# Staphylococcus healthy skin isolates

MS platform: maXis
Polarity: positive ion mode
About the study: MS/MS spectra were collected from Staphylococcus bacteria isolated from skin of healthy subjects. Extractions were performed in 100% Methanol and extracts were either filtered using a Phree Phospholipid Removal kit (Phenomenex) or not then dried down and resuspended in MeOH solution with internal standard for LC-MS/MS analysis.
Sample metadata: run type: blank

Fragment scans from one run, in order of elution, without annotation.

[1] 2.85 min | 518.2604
518.267:999 306.109:237 259.100:186 223.024:158 245.133:142 288.185:142 316.135:139 504.277:134 419.174:131 216.037:126

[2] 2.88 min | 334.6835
201.122:999 212.103:531 229.156:325 229.116:276 86.097:164 132.102:119 141.101:101 167.079:93 156.101:88 230.156:87

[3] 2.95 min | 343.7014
229.156:999 214.130:298 230.158:170 169.110:118 278.150:98 197.099:84 231.156:72 294.156:61 136.080:54 186.105:51

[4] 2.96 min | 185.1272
140.100:999 84.956:907 160.973:907

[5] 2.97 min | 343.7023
229.153:999 214.118:117 230.157:100 311.187:84 169.106:82 197.101:66 163.076:61 186.118:44 278.161:44 157.103:43

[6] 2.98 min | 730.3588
730.353:999 244.168:900 217.132:178 245.168:151 488.287:137 226.148:124 244.138:107 130.087:67 391.232:67 167.078:62

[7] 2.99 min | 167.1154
167.115:999 84.961:412 122.081:218 140.119:148 162.011:129 144.114:56 144.014:40

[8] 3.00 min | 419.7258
230.114:999 365.220:250 231.119:228 337.218:203 245.123:107 213.090:99 240.171:88 217.135:73 246.131:68 252.143:45

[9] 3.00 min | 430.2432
430.241:999 216.119:628 231.120:315 217.129:264 230.131:262 230.111:204 245.141:192 252.105:183 243.138:161 260.150:155

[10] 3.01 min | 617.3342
617.335:999 284.139:599 233.138:458 215.131:424 316.177:414 219.129:400 302.140:380 211.135:356 341.185:346 229.157:336

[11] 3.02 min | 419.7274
230.114:999 224.143:122 365.213:119 245.128:117 183.108:105 189.119:97 337.229:97 224.069:89 233.113:87 283.068:81

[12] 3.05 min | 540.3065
215.138:999 200.135:518 228.135:362 216.140:186 308.202:115 316.184:109 183.152:104 523.294:92 211.144:90 212.138:67

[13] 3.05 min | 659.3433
659.340:999 344.182:419 227.110:393 229.112:356 199.112:301 183.152:238 200.110:215 428.228:201 199.081:198 187.080:195

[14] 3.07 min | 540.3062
215.141:999 228.134:598 200.140:555 537.311:167 216.141:150 316.184:146 183.152:131 308.193:111 294.181:96 183.108:77

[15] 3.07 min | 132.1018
132.099:999 87.097:128

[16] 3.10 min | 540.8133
215.140:999 200.140:400 228.136:250 316.193:185 201.146:107 427.262:106 308.205:99 215.090:97 228.104:97 229.135:94

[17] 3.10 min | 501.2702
272.160:999 230.115:780 215.137:708 226.119:696 273.168:327 155.081:306 421.179:306 264.134:267 329.185:267 444.215:252

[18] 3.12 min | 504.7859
230.113:999 339.209:184 101.073:132 226.103:128 213.093:124 213.079:118 230.083:113 242.907:111 307.181:108 231.111:104

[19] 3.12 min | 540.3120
215.138:999 200.141:655 228.132:461 308.201:359 427.259:281 229.129:252 216.148:215 325.206:192 155.113:181 120.080:171

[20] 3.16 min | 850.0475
808.006:999 850.039:241 807.926:172 248.919:103 809.022:102 808.982:93 543.951:87 208.968:86 807.850:75 563.950:72

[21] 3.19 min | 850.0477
807.998:999 850.046:322 809.008:259 563.977:120 675.977:120 431.946:91 807.877:82 227.921:68 319.936:62 655.980:57

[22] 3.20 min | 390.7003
171.112:999 149.024:814 143.116:685 113.110:596 116.066:596 170.038:596 229.121:572 199.184:540 229.054:532 243.129:532

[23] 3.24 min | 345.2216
229.154:999 251.152:737 223.154:330 229.128:284 116.071:247 110.070:235 230.158:224 252.161:132 178.136:129 224.156:117

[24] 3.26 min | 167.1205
167.118:999 149.112:156 84.956:138 162.004:138

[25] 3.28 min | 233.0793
206.986:999 111.045:744 215.126:340

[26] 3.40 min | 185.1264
163.118:999 133.098:418 140.106:411 181.122:397 161.100:347 179.115:347 170.046:227 179.985:128 160.968:113

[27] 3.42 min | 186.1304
163.118:999 186.129:806 107.057:188 145.930:179 128.938:126 157.978:114 113.961:105 181.942:91

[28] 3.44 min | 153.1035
153.103:999 125.967:213 130.009:52

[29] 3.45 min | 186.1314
163.113:999 186.133:600 181.126:505 181.933:430 163.939:390 112.112:330 140.098:215 170.081:200 145.102:65

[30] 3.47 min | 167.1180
167.116:999 84.960:455 121.080:246 145.946:246 125.988:209 161.991:198 149.072:184 124.088:169 139.116:162 144.002:140

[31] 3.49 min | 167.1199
167.119:999 162.010:423 84.958:166 143.983:130 163.005:109 120.081:53

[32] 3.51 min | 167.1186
167.117:999 162.010:378 140.070:163 102.970:155 149.065:155 120.989:144 143.023:113 143.990:89

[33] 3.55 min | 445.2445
235.141:999 229.156:638 383.229:522 136.073:352 263.136:293 230.161:265 384.216:241 246.130:230 245.109:185 155.088:182

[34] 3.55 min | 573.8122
199.141:999 344.178:734 171.150:634 118.086:297 217.129:265 230.107:258 199.106:246 245.123:241 472.282:239 475.256:211

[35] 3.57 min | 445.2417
263.135:999 217.134:472 383.235:404 136.075:391 245.128:391 235.148:347 399.198:327 261.123:276 231.164:219 229.156:209

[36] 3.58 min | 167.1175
125.983:999 149.106:777 148.048:765 145.000:604 161.989:469

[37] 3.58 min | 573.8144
171.153:999 344.179:723 199.139:689 472.251:557 229.125:553 267.093:455 405.189:306 426.201:298 245.117:280 167.101:276

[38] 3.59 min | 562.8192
344.185:999 199.145:629 345.186:384 171.150:334 118.087:330 342.185:297 199.107:284 227.100:234 245.125:203 455.271:201

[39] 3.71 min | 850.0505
808.009:999 850.044:553 809.010:238 675.969:173 245.935:114 543.983:78 359.957:68 297.931:65 258.973:62 533.135:54

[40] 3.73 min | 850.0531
808.007:999 850.049:308 809.003:182 563.962:129 675.971:100 655.971:77 299.927:76 359.949:55 245.940:49 402.171:49

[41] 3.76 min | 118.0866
118.088:999 117.035:129 118.054:102 118.122:43

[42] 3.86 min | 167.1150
139.086:999 143.971:999 143.998:934 122.070:902 121.080:709 151.090:677 124.100:322 161.992:306

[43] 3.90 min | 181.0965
181.093:999 163.071:775 176.983:637 164.064:465 153.142:405 157.977:276 163.113:155 110.051:112

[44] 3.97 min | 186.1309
186.132:999 163.113:977 181.127:245 124.040:146 154.021:135 164.087:133 181.100:133 127.111:124 113.019:117 173.908:110

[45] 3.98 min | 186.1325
186.133:999 163.116:463 127.093:227 77.003:192 140.110:180 181.099:174 164.116:162 181.128:153 169.961:139 183.010:133

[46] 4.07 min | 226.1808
226.180:999 97.101:160 164.149:96 199.182:82 202.929:77 181.155:67 180.181:55 190.164:53 198.185:42

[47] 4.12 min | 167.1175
167.118:999 139.128:51

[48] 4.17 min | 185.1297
185.130:999 161.098:236 86.096:216 167.172:208 179.986:208 181.010:205 163.113:177 84.957:161 140.115:157

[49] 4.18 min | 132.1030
86.096:999

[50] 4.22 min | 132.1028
132.099:999 132.072:193 131.907:187 132.050:173 131.116:151 131.088:55

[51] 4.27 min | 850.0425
808.006:999 850.051:722 809.010:172 236.957:115 431.941:114 449.947:101 451.941:98 807.895:87 248.917:84 543.973:82

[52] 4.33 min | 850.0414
808.001:999 850.054:350 807.932:197 675.964:187 808.997:166 563.970:155 543.962:104 431.949:75 675.905:73 299.937:71

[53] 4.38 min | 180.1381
163.125:999 121.069:848

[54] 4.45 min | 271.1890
271.188:999 257.129:120 211.115:99 211.144:97 254.249:71 211.086:67 212.138:50 138.958:37

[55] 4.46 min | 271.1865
271.187:999 211.141:147 213.103:134 197.134:95 242.878:93 207.123:90 212.135:69 237.844:26

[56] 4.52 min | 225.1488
225.149:999 97.990:94 207.169:94 97.070:92 185.009:75 126.985:73 185.152:66

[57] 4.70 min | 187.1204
187.118:999 163.115:245 181.128:189 168.992:106 168.065:83

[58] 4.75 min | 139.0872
139.089:999 121.078:207 109.077:118

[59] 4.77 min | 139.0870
139.088:999 109.078:191 121.083:185

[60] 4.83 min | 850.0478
808.000:999 850.041:304 808.999:233 675.983:135 451.946:114 543.959:90 808.888:79 359.942:72 340.907:69 431.957:64

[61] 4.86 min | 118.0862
118.086:999 118.058:131 117.940:128 118.424:50

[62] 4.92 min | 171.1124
171.114:999 97.066:296 166.002:161

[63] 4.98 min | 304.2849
304.285:999 122.088:85 87.064:64 159.091:57 118.084:53 107.057:52 269.148:50 191.011:42 285.169:39 123.086:15

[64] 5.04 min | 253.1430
211.145:999 134.966:747 193.083:614 225.144:554 237.178:506 218.124:482 197.116:385 230.050:325

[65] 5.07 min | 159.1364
103.076:999 135.943:609 89.061:524 101.025:512 117.092:244

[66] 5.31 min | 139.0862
109.075:999 98.974:433

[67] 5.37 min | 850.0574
808.003:999 850.063:436 675.986:250 808.986:182 655.979:160 809.016:158 807.880:97 238.946:88 749.074:85 320.926:83

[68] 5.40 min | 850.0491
807.993:999 850.062:586 808.997:372 675.985:194 299.928:162 234.959:161 807.880:151 298.920:148 319.935:113 451.958:98

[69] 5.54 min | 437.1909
437.192:999 435.050:88 419.143:81 432.928:81

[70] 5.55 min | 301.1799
301.181:999 297.106:110 240.216:75 279.096:75

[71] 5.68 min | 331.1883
331.190:999 213.110:124 329.122:124 310.071:110 276.162:89 161.125:62 293.260:60 317.743:41

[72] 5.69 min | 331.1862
329.174:999 237.097:478 311.032:308 282.878:298 303.959:298 302.933:266

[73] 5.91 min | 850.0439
808.002:999 850.050:234 675.956:216 809.018:214 807.910:132 807.847:122 563.982:116 541.975:99 240.011:93 655.931:89

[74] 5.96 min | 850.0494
808.005:999 850.054:671 675.983:380 431.945:236 808.995:223 655.969:209 693.992:204 429.234:198 695.983:182 319.941:166

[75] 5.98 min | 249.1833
249.181:999 225.990:104 117.081:92 157.008:80

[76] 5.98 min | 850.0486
808.003:999 809.012:256 850.046:238 675.982:165 175.995:122 563.959:119 807.901:112 451.947:108 808.958:105 357.929:86

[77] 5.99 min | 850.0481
808.002:999 850.058:259 808.995:175 543.972:86 556.026:81 299.940:79 847.473:75 431.898:73 656.969:72 432.083:70

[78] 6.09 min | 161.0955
161.097:999 105.070:54 121.072:34 142.086:32 114.089:26

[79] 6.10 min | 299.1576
257.245:999 263.231:658 282.288:442 294.002:405 295.087:329 239.073:291

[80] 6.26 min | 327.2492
327.245:999 206.827:139 213.101:118 321.123:116 142.884:108 306.046:102 304.986:100 173.982:98 219.111:86 239.182:86

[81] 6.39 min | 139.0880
139.088:999 120.042:229 95.975:181 122.081:181 121.065:115

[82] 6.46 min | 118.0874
118.088:999 118.045:102 118.030:85

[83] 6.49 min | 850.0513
808.000:999 807.928:139 809.002:139 563.966:134 675.942:109 810.003:101 359.948:91 317.947:86 348.956:75 807.825:74

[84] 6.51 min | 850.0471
808.001:999 850.044:353 523.958:279 809.011:265 543.972:133 675.963:133 807.902:123 524.961:121 447.350:108 274.960:104

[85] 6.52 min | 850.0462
808.003:999 675.974:286 808.989:240 299.922:219 655.972:162 227.916:152 584.006:142 563.970:138 411.929:106 442.988:102

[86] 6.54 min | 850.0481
807.999:999 850.053:278 809.001:147 675.958:118 319.934:107 411.917:84 809.824:81 438.043:79 292.922:74 248.912:72

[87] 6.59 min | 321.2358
205.097:999 149.138:779 207.113:705 303.206:676 247.191:529 306.057:382 257.277:308

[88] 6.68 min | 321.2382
319.237:999 134.927:677 238.113:632 319.191:620 274.132:563 296.023:494 285.246:299

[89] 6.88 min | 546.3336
487.298:999 375.169:895 319.108:386 263.045:384 488.298:318 431.232:287 376.178:189 375.120:111 320.112:61 264.054:58

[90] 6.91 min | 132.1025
132.104:999 86.451:43

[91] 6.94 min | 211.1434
211.141:999 98.059:110 183.141:34 96.912:25 114.045:12

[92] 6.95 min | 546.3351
487.303:999 263.048:624 375.177:444 488.306:352 431.237:222 319.093:172 375.136:134 376.162:128 544.131:122 394.180:100

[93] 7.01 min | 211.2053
109.103:999 95.081:419 183.157:381 99.082:348 85.116:290 209.153:261 211.208:236 167.144:232 86.098:224 183.108:216

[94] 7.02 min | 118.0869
118.088:999

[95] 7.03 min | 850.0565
808.002:999 807.940:340 809.006:269 675.971:254 259.951:120 523.952:109 847.604:92 563.934:91 236.966:84 304.844:84

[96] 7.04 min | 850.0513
807.996:999 850.054:593 809.014:237 808.948:129 238.932:124 503.947:120 155.986:99 433.094:94 471.927:94 343.264:92

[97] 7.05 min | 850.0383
807.985:999 809.014:390 451.959:322 299.933:315 675.956:315 245.935:301 311.188:278 246.924:230 319.933:224 543.965:220

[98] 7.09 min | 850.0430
808.003:999 850.044:378 808.995:221 543.967:178 675.982:131 368.994:128 309.986:115 317.949:107 234.914:96 483.026:93

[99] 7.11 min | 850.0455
808.005:999 850.050:500 809.011:189 808.982:164 245.950:111 675.993:110 808.898:99 351.113:77 273.912:75 581.954:75

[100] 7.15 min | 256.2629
256.267:999 237.221:582 95.083:275 111.102:243 185.148:198 190.003:182 197.129:166 107.047:154 239.166:138 241.183:133

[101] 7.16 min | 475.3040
363.177:999 251.042:606 308.115:348 363.100:190 363.135:190 142.949:184 309.123:178 325.788:164 307.136:155 280.265:152

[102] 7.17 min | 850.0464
808.003:999 850.040:667 675.982:517 808.980:314 695.967:259 807.891:245 563.946:234 411.912:230 461.974:213 469.945:189

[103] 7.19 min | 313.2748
313.276:999 137.128:178 137.100:115 234.013:76 310.358:54

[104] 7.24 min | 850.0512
808.001:999 809.009:146 313.185:140 313.277:125 239.235:114 405.212:108 350.245:103 384.202:102 192.995:100 411.936:80

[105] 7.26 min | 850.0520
807.998:999 850.064:383 809.012:157 675.984:140 273.963:112 191.061:108 431.945:108 655.949:106 319.907:100 344.934:99

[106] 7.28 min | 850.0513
807.993:999 808.984:395 317.945:309 675.976:263 809.056:177 807.852:175 795.506:145 461.992:140 406.166:137 288.985:132

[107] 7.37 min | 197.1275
197.124:999 169.134:218 80.946:104 141.145:59 174.072:29

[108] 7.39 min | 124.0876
85.663:999

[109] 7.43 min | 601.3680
323.190:999 528.299:284 267.125:271 415.162:255 246.115:239 490.254:232 163.107:216 545.318:213 489.231:190 489.261:187

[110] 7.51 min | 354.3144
354.319:999 331.304:957 332.301:334 111.074:167 253.238:157 198.184:137 233.083:137 333.307:120 111.117:102 307.066:102

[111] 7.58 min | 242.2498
84.084:999 233.046:379

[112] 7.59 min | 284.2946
284.292:999 205.029:73

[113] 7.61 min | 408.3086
236.160:999 250.177:679 266.172:621 206.152:335 237.169:294 221.128:184 193.101:181 351.218:176 253.167:169 81.022:166

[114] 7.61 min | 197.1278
197.125:999 181.162:113 169.107:87 97.101:76 91.049:40 181.129:39

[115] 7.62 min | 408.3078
236.164:999 250.177:659 222.179:312 221.173:302 94.025:240 362.294:220 266.163:213 220.164:207 251.176:191 149.085:129

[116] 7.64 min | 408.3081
236.165:999 250.181:705 221.180:290 253.148:273 179.130:270 206.109:245 266.171:239 237.166:207 81.016:204 166.076:204

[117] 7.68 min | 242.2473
242.251:999 189.125:212 97.101:161 163.144:154 207.165:141

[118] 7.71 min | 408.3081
250.176:999 236.165:959 266.171:464 251.181:224 237.171:209 81.020:203 222.186:188 220.172:163 221.174:151 150.089:146
